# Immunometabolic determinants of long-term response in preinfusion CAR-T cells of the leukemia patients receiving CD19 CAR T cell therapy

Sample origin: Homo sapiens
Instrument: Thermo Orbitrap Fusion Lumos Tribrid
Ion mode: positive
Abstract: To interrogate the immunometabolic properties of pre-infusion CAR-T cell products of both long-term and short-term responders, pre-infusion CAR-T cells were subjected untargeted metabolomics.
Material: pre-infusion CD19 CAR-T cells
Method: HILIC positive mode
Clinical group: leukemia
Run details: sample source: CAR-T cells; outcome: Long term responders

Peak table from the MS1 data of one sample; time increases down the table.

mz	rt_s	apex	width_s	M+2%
137.1072	306	1.7e5	8	-
245.2225	306	1.6e5	4	-
177.1387	306	1.6e5	22	-
175.9853	306	1.5e5	19	-
652.4176	306	1.3e5	4	-
181.0285	306	1.1e6	29	-
150.1125	306	2.3e5	11	-
137.0588	306	1.3e5	20	-
223.0827	306	1.1e5	19	-
83.0603	307	7.0e5	4	-
144.1132	307	5.2e5	7	-
261.0780	307	1.5e5	13	-
116.1069	307	1.3e5	10	-
204.0196	307	1.2e5	9	-
130.0651	307	1.1e5	4	-
247.0939	307	9.2e5	11	-
131.1178	307	7.4e5	4	-
337.1427	307	6.2e5	17	-
122.0812	307	4.8e5	10	-
157.9746	307	3.7e5	30	-
200.0231	307	2.3e5	16	-
247.1078	307	2.0e5	4	-
186.9931	307	1.6e5	10	-
386.1242	307	1.5e5	10	-
253.0206	307	1.3e5	13	-
262.0856	307	1.1e5	11	-
205.0036	307	1.0e5	14	-
152.0706	308	3.8e5	22	-
143.1179	308	3.2e5	12	-
120.0808	308	2.9e5	9	-
106.0862	308	2.2e5	10	-
100.0869	308	1.9e5	21	-
165.1386	308	1.6e5	5	-
121.0760	308	1.1e5	6	-
87.0916	308	6.0e5	21	-
71.0603	308	4.9e5	3	-
241.2037	308	1.8e5	4	-
73.0760	308	1.2e5	6	-
174.9568	308	1.1e5	13	-
129.1022	309	8.3e5	5	-
